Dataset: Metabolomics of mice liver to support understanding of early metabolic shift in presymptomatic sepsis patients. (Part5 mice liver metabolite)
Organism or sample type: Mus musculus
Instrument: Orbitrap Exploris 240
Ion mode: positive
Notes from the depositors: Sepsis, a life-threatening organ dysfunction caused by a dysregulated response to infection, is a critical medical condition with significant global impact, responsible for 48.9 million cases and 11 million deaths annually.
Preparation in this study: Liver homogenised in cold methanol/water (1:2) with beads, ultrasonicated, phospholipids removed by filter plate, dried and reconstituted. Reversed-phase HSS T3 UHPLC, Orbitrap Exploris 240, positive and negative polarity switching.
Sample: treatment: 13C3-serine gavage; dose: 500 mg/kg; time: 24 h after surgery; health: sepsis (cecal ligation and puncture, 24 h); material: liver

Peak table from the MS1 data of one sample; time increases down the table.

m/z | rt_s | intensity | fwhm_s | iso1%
643.360 | 359 | 7.1e5 | 3 | 59
283.126 | 359 | 6.6e5 | 3 | -
708.371 | 359 | 5.2e5 | 3 | 101
790.878 | 359 | 4.9e5 | 3 | -
523.285 | 359 | 4.5e5 | 3 | 33
541.792 | 359 | 4.3e5 | 3 | 96
332.218 | 359 | 3.6e5 | 4 | -
488.757 | 359 | 2.7e5 | 3 | -
197.128 | 359 | 2.6e5 | 3 | -
610.320 | 359 | 2.5e5 | 3 | 65
689.364 | 359 | 2.4e5 | 3 | 122
531.782 | 359 | 2.2e5 | 3 | 41
165.112 | 359 | 2.0e5 | 3 | -
462.238 | 360 | 1.5e6 | 3 | 18
658.341 | 360 | 8.4e5 | 3 | 112
603.829 | 360 | 7.4e5 | 3 | 64
409.172 | 360 | 7.2e5 | 3 | -
255.131 | 360 | 7.1e5 | 3 | -
254.094 | 360 | 6.8e5 | 3 | -
542.042 | 360 | 5.4e5 | 3 | -
429.242 | 360 | 4.8e5 | 3 | 71
722.053 | 360 | 4.1e5 | 3 | 137
352.186 | 360 | 3.4e5 | 3 | -
503.830 | 360 | 3.3e5 | 3 | 70
343.531 | 360 | 3.2e5 | 3 | -
215.139 | 360 | 3.2e5 | 3 | -
381.225 | 360 | 2.9e5 | 3 | -
442.302 | 360 | 2.9e5 | 3 | -
120.065 | 360 | 2.2e5 | 3 | -
274.212 | 360 | 1.1e6 | 3 | -
256.175 | 360 | 8.5e5 | 3 | -
251.106 | 360 | 6.4e5 | 3 | -
133.086 | 360 | 5.4e5 | 3 | -
685.615 | 360 | 4.9e5 | 3 | 47
460.240 | 360 | 2.8e5 | 3 | -
476.959 | 360 | 2.5e5 | 3 | -
518.614 | 360 | 2.4e5 | 3 | -
549.801 | 360 | 2.4e5 | 3 | -
177.112 | 360 | 2.0e5 | 5 | -
475.264 | 361 | 1.8e6 | 3 | 50
267.134 | 361 | 1.6e6 | 3 | -
219.134 | 361 | 8.9e5 | 3 | -
359.542 | 361 | 7.5e5 | 3 | 39
229.118 | 361 | 6.1e5 | 3 | -
317.179 | 361 | 5.8e5 | 4 | 55
269.111 | 361 | 5.7e5 | 3 | -
508.237 | 361 | 4.4e5 | 3 | -
201.123 | 361 | 4.3e5 | 3 | -
359.229 | 361 | 3.9e5 | 3 | -
685.365 | 361 | 3.7e5 | 3 | 85
347.054 | 361 | 2.2e5 | 3 | -
287.676 | 361 | 2.1e5 | 3 | -
488.254 | 361 | 2.0e5 | 3 | -
401.287 | 361 | 1.8e5 | 4 | -
302.207 | 362 | 2.0e6 | 3 | 14
434.249 | 362 | 1.7e6 | 3 | 43
373.245 | 362 | 6.7e5 | 3 | 19
324.189 | 362 | 6.1e5 | 3 | -
213.160 | 362 | 4.6e5 | 4 | -
293.117 | 362 | 4.3e5 | 3 | -
334.140 | 362 | 2.4e5 | 3 | -
491.640 | 362 | 1.2e6 | 3 | 72
296.158 | 362 | 8.2e5 | 3 | -
845.509 | 362 | 8.0e5 | 3 | 36
450.218 | 362 | 5.6e5 | 3 | -
736.957 | 362 | 5.5e5 | 2 | 72
553.801 | 362 | 4.4e5 | 3 | 46
221.095 | 362 | 4.3e5 | 3 | -
717.378 | 362 | 4.2e5 | 3 | 33
293.153 | 362 | 4.0e5 | 6 | -
313.186 | 362 | 3.8e5 | 5 | -
470.633 | 362 | 3.5e5 | 3 | 88
648.688 | 362 | 3.2e5 | 3 | 126
705.446 | 362 | 2.7e5 | 3 | -
375.187 | 362 | 2.5e5 | 5 | -
445.240 | 362 | 2.0e5 | 3 | -
292.133 | 363 | 6.0e5 | 3 | -
461.759 | 363 | 5.6e5 | 3 | 43
257.093 | 363 | 5.6e5 | 3 | -
104.053 | 363 | 4.4e5 | 3 | -
553.298 | 363 | 3.4e5 | 3 | -
736.400 | 363 | 3.2e5 | 3 | -
450.259 | 363 | 2.2e5 | 3 | -
480.270 | 363 | 2.0e5 | 3 | -
437.186 | 363 | 1.9e5 | 3 | -
332.182 | 363 | 1.9e5 | 3 | -
502.786 | 364 | 1.1e6 | 3 | 59
771.154 | 364 | 8.7e5 | 3 | -
260.160 | 364 | 8.2e5 | 3 | -
275.100 | 364 | 7.9e5 | 2 | -
538.214 | 364 | 4.9e5 | 3 | -
453.259 | 364 | 4.9e5 | 3 | 24
770.903 | 364 | 4.8e5 | 3 | 109
421.218 | 364 | 4.4e5 | 3 | -
456.767 | 364 | 4.2e5 | 3 | 60
472.633 | 364 | 3.7e5 | 3 | 77
451.267 | 364 | 2.2e5 | 7 | -
819.448 | 364 | 2.1e5 | 3 | -
369.205 | 364 | 1.8e5 | 3 | -
606.877 | 364 | 1.4e6 | 3 | 76
687.712 | 364 | 5.8e5 | 3 | 117
404.921 | 364 | 4.9e5 | 3 | -
621.027 | 364 | 4.8e5 | 3 | -
469.278 | 364 | 4.2e5 | 3 | -
116.071 | 364 | 4.2e5 | 17 | -
616.691 | 364 | 3.3e5 | 3 | 74
516.287 | 364 | 3.2e5 | 3 | -
535.802 | 364 | 3.1e5 | 3 | 51
621.696 | 364 | 2.5e5 | 3 | -
516.036 | 364 | 2.3e5 | 3 | -
585.827 | 364 | 2.2e5 | 3 | -
466.022 | 364 | 2.0e5 | 3 | -
478.281 | 364 | 2.0e5 | 3 | -
423.001 | 365 | 1.8e6 | 3 | 60
302.111 | 365 | 1.5e6 | 3 | -
478.625 | 365 | 1.4e6 | 3 | 77
717.434 | 365 | 1.2e6 | 3 | 68
263.103 | 365 | 8.4e5 | 3 | -
374.182 | 365 | 6.6e5 | 3 | -
844.995 | 365 | 6.4e5 | 3 | 52
643.372 | 365 | 5.8e5 | 3 | 61
435.271 | 365 | 5.7e5 | 3 | -
572.313 | 365 | 5.1e5 | 3 | 122
69.045 | 365 | 4.8e5 | 153 | -
525.652 | 365 | 3.9e5 | 3 | -
361.208 | 365 | 3.7e5 | 3 | -
605.693 | 365 | 3.2e5 | 3 | -
486.612 | 365 | 2.3e5 | 3 | 109
656.390 | 365 | 2.2e5 | 3 | -
336.159 | 365 | 2.2e5 | 4 | -
117.091 | 365 | 2.0e5 | 7 | -
515.283 | 365 | 1.9e5 | 3 | -
537.266 | 365 | 1.8e5 | 5 | -
406.901 | 366 | 1.7e6 | 3 | 62
449.258 | 366 | 1.2e6 | 3 | 65
511.250 | 366 | 9.7e5 | 3 | 47
300.199 | 366 | 9.3e5 | 3 | 35
673.384 | 366 | 6.9e5 | 3 | 79
614.343 | 366 | 6.8e5 | 3 | 84
447.738 | 366 | 5.9e5 | 3 | 37
407.265 | 366 | 4.8e5 | 3 | -
386.719 | 366 | 4.6e5 | 3 | -
580.661 | 366 | 4.0e5 | 3 | 93
320.164 | 366 | 3.8e5 | 3 | -
436.733 | 366 | 3.5e5 | 3 | -
304.187 | 366 | 3.3e5 | 3 | -
318.202 | 366 | 3.1e5 | 3 | -
382.197 | 366 | 2.8e5 | 4 | -
581.638 | 366 | 2.4e5 | 3 | -
187.108 | 366 | 1.9e5 | 5 | -
274.213 | 366 | 1.6e6 | 3 | -
599.390 | 366 | 9.0e5 | 3 | 32
332.218 | 366 | 8.3e5 | 3 | -
277.118 | 366 | 6.5e5 | 2 | -
710.397 | 366 | 6.2e5 | 3 | 67
316.127 | 366 | 5.2e5 | 3 | -
544.280 | 366 | 4.1e5 | 3 | 55
326.168 | 366 | 4.0e5 | 3 | -
596.326 | 366 | 3.6e5 | 3 | -
213.160 | 366 | 3.4e5 | 6 | -
605.098 | 366 | 2.6e5 | 3 | -
488.801 | 366 | 2.6e5 | 3 | -
389.203 | 366 | 2.5e5 | 3 | -
135.102 | 366 | 2.5e5 | 7 | -
507.245 | 366 | 2.3e5 | 3 | -
646.338 | 366 | 2.2e5 | 5 | -
426.505 | 367 | 2.1e6 | 3 | 48
426.756 | 367 | 2.0e6 | 3 | -
676.358 | 367 | 1.6e6 | 3 | 76
359.265 | 367 | 1.2e6 | 3 | 22
497.277 | 367 | 1.2e6 | 4 | 55
247.165 | 367 | 9.6e5 | 3 | -
383.222 | 367 | 7.5e5 | 3 | 63
587.345 | 367 | 5.6e5 | 3 | 112
573.835 | 367 | 4.1e5 | 3 | -
297.094 | 367 | 3.7e5 | 3 | -
222.149 | 367 | 3.1e5 | 3 | -
388.254 | 367 | 2.7e5 | 3 | -
113.096 | 367 | 2.6e5 | 5 | -
508.269 | 367 | 2.5e5 | 3 | -
687.348 | 367 | 2.4e5 | 3 | -
158.118 | 367 | 2.2e5 | 5 | -
433.302 | 367 | 2.2e5 | 3 | -
396.213 | 368 | 2.1e6 | 3 | 20
223.108 | 368 | 1.4e6 | 3 | -
601.331 | 368 | 8.3e5 | 3 | 70
225.121 | 368 | 6.6e5 | 5 | -
322.176 | 368 | 6.0e5 | 3 | -
393.221 | 368 | 5.9e5 | 3 | -
237.106 | 368 | 5.2e5 | 3 | -
502.290 | 368 | 4.4e5 | 3 | -
348.177 | 368 | 3.6e5 | 2 | -
666.692 | 368 | 3.4e5 | 3 | 140
507.309 | 368 | 3.3e5 | 3 | -
466.265 | 368 | 2.4e5 | 3 | -
643.032 | 368 | 2.2e5 | 4 | -
203.139 | 368 | 1.8e6 | 3 | -
638.357 | 368 | 1.7e6 | 3 | 84
401.251 | 368 | 1.5e6 | 3 | -
276.134 | 368 | 1.0e6 | 4 | 17
